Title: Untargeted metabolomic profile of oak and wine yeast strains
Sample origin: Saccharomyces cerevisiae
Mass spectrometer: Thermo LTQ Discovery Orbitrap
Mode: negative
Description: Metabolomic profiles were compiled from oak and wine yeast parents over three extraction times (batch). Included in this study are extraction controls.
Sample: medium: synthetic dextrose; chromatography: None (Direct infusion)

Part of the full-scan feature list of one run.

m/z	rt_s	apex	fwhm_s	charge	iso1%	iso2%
656.290	8	4.8e5	7	-	-	-
352.833	8	1.7e5	7	-	-	-
196.923	8	1.6e5	6	-	-	-
281.248	8	1.4e5	9	-	-	-
656.683	8	1.3e5	4	-	-	-
164.091	8	8.1e4	4	-	-	-
130.088	8	6.2e4	11	-	-	-
81.953	8	5.6e4	7	-	-	-
679.579	8	5.0e4	5	-	-	-
143.108	8	4.2e4	6	-	-	-
140.011	8	2.2e4	2	-	-	-
227.201	9	1.6e6	8	1	14	-
216.909	9	5.4e5	8	-	-	-
656.462	9	1.8e5	4	-	-	-
91.040	9	1.2e5	10	-	-	-
199.170	9	7.0e4	10	-	-	-
421.226	9	6.9e4	12	-	-	-
265.148	9	6.6e4	8	-	-	-
655.695	9	6.3e4	6	-	-	-
88.041	9	4.5e4	10	-	-	-
218.905	9	4.2e4	7	-	-	-
72.955	9	4.1e4	2	-	-	-
195.927	9	3.3e4	3	-	-	-
96.960	9	1.1e7	4	-	-	-
194.928	9	2.3e6	6	-	-	-
232.883	9	2.1e6	8	-	-	-
255.233	9	6.4e5	12	1	18	-
89.025	9	5.1e5	13	-	-	-
656.639	9	4.2e5	3	-	-	-
656.576	9	3.9e5	4	-	-	-
656.433	9	2.8e5	3	-	-	-
234.878	9	1.2e5	7	-	-	-
102.056	9	1.2e5	12	-	-	-
171.139	9	1.2e5	7	-	-	-
97.960	9	7.6e4	9	-	-	-
299.259	9	7.5e4	9	-	-	-
164.198	9	6.4e4	4	-	-	-
72.962	9	6.3e4	8	-	-	-
466.773	9	6.2e4	6	-	-	-
325.184	9	3.9e4	9	-	-	-
72.939	9	3.7e4	2	-	-	-
72.977	9	2.6e4	2	-	-	-
79.958	10	1.3e6	7	-	-	-
98.956	10	4.7e5	9	-	-	-
368.807	10	3.3e5	7	-	-	-
656.610	10	3.1e5	1	-	-	-
656.497	10	2.2e5	5	3	76	-
253.217	10	8.1e4	7	-	-	-
488.754	10	6.5e4	7	-	-	-
72.953	10	4.2e4	7	-	-	-
280.985	10	4.1e4	4	-	-	-
73.030	10	4.0e4	6	-	-	-
196.932	10	3.4e4	10	-	-	-
311.168	10	3.1e4	6	-	-	-
119.035	10	2.0e5	12	-	-	-
495.042	10	1.4e5	11	-	-	-
164.148	10	7.6e4	5	-	-	-
98.965	10	6.7e4	4	-	-	-
370.803	10	5.7e4	8	-	-	-
81.653	10	2.8e4	7	-	-	-
655.923	11	2.0e5	4	-	-	-
164.011	11	7.4e4	4	-	-	-
404.044	11	4.4e4	8	-	-	-
485.943	11	4.2e4	7	-	-	-
656.022	11	4.4e5	3	-	-	-
655.887	11	2.8e5	2	-	-	-
656.338	11	2.2e5	5	-	-	-
164.004	11	1.2e5	5	-	-	-
234.883	11	9.3e4	9	-	-	-
163.997	11	7.9e4	4	-	-	-
72.899	11	6.8e4	3	-	-	-
163.984	11	6.0e4	11	-	-	-
164.025	11	5.2e4	4	-	-	-
655.808	12	2.5e5	2	-	-	-
78.959	12	1.6e5	12	-	-	-
655.760	12	1.3e5	2	-	-	-
163.970	12	1.0e5	2	-	-	-
504.729	12	1.0e5	6	-	-	-
163.947	12	9.3e4	3	-	-	-
72.894	12	7.1e4	5	-	-	-
254.865	12	6.0e4	7	-	-	-
72.884	12	6.0e4	3	-	-	-
195.539	12	5.9e4	5	-	-	-
72.892	12	5.5e4	13	-	-	-
699.742	12	4.8e4	5	-	-	-
310.011	12	4.1e4	6	-	-	-
233.883	12	3.1e4	5	-	-	-
452.898	12	3.0e4	7	-	-	-
96.961	12	7.8e6	3	-	-	-
194.937	12	6.8e5	6	-	-	-
656.635	12	4.0e5	3	-	-	-
314.979	12	1.6e5	12	-	-	-
270.839	12	1.5e5	7	-	-	-
224.948	12	9.8e4	12	-	-	-
406.763	12	7.5e4	7	-	-	-
110.976	12	5.3e4	7	-	-	-
116.072	12	4.8e4	11	-	-	-
434.928	12	4.6e4	11	-	-	-
277.023	12	6.4e5	5	-	-	-
656.189	12	3.3e5	2	-	-	-
59.014	12	2.0e5	13	-	-	-
206.937	12	1.1e5	9	-	-	-
87.009	12	1.1e5	12	-	-	-
272.056	12	9.7e4	7	-	-	-
306.076	12	9.7e4	13	-	-	-
254.958	12	6.8e4	11	-	-	-
216.919	12	5.9e4	14	-	-	-
215.033	12	5.7e4	11	-	-	-
118.942	12	2.9e4	8	-	-	-
232.902	13	5.6e4	7	-	-	-
326.647	13	2.0e5	3	-	-	-
164.122	13	9.0e4	2	-	-	-
72.910	13	5.2e4	12	-	-	-
775.466	13	4.4e4	3	-	-	-
488.858	13	3.8e4	6	-	-	-
129.019	13	2.9e4	5	-	-	-
656.535	14	3.5e5	4	-	-	-
656.713	14	3.0e5	1	-	-	-
656.852	14	1.3e5	2	-	-	-
72.955	14	8.4e4	3	-	-	-
164.215	14	8.4e4	8	-	-	-
164.184	14	8.3e4	8	-	-	-
164.130	14	6.7e4	3	-	-	-
164.154	14	6.5e4	4	-	-	-
785.341	14	5.6e4	33	-	-	-
125.025	14	4.8e4	13	-	-	-
281.969	14	4.6e4	9	-	-	-
72.975	14	4.1e4	8	-	-	-
272.089	14	3.3e4	5	-	-	-
101.025	14	6.4e5	18	-	-	-
146.046	14	5.8e5	6	-	-	-
128.036	14	5.2e5	16	1	6	-
113.025	14	4.8e5	18	-	-	-
277.033	14	4.3e5	6	-	-	-
71.014	14	3.3e5	6	-	-	-
232.892	14	2.7e5	9	-	-	-
326.615	14	2.0e5	1	-	-	-
655.896	14	1.7e5	4	-	-	-
174.089	14	1.7e5	9	-	-	-
655.933	14	1.6e5	5	-	-	-
143.035	14	1.5e5	13	-	-	-
450.902	14	1.4e5	9	-	-	-
325.125	14	1.3e5	4	-	-	-
655.707	14	1.2e5	6	-	-	-
655.779	14	1.1e5	2	-	-	-
132.030	14	1.1e5	4	-	-	-
308.795	14	6.2e4	5	-	-	-
244.893	14	6.0e4	8	-	-	-
164.045	14	5.1e4	3	-	-	-
292.821	14	4.0e4	5	-	-	-
326.109	14	3.9e4	6	-	-	-
655.405	14	2.4e4	4	-	-	-
179.056	15	6.2e5	13	-	-	-
656.390	15	4.6e5	5	-	-	-
656.310	15	4.1e5	11	3	84	-
134.916	15	1.9e5	12	-	-	-
383.100	15	8.1e4	3	-	-	-
184.002	15	8.0e4	9	-	-	-
194.947	15	8.0e4	8	-	-	-
72.918	15	7.4e4	5	-	-	-
354.152	15	7.3e4	6	-	-	-
164.114	15	6.9e4	11	-	-	-
293.179	15	4.5e4	14	-	-	-
149.045	15	3.4e4	3	-	-	-
168.991	15	9.0e4	9	-	-	-
156.991	15	8.2e4	6	-	-	-
679.642	15	6.8e4	5	-	-	-
72.948	15	6.3e4	6	-	-	-
72.962	15	4.4e4	4	-	-	-
419.576	15	4.2e4	4	-	-	-
183.018	15	3.8e4	7	-	-	-
571.091	15	3.1e4	4	-	-	-
656.799	16	3.6e5	3	-	-	-
326.633	16	2.1e5	6	-	-	-
656.579	16	1.9e5	2	-	-	-
162.049	16	8.9e4	10	-	-	-
164.177	16	8.7e4	4	-	-	-
656.999	16	8.1e4	3	-	-	-
679.661	16	5.6e4	4	-	-	-
485.937	16	4.9e4	5	-	-	-
72.977	16	4.4e4	7	-	-	-
115.040	16	4.0e4	8	-	-	-
397.075	16	3.7e4	5	-	-	-
357.016	16	3.4e4	13	-	-	-
145.062	16	4.5e5	8	-	-	-
656.098	16	3.2e5	2	-	-	-
131.083	16	1.8e5	16	-	-	-
655.746	16	1.8e5	3	-	-	-
85.030	16	1.7e5	21	-	-	-
95.014	16	1.0e5	16	-	-	-
655.671	16	8.5e4	2	-	-	-
72.889	16	8.2e4	3	-	-	-
366.109	16	6.9e4	12	-	-	-
131.035	16	6.6e4	13	-	-	-
72.912	16	6.1e4	2	-	-	-
180.060	16	5.9e4	7	-	-	-
72.902	16	5.6e4	6	-	-	-
72.891	16	4.3e4	3	-	-	-
118.051	16	4.0e4	13	-	-	-
656.064	17	2.4e5	4	-	-	-
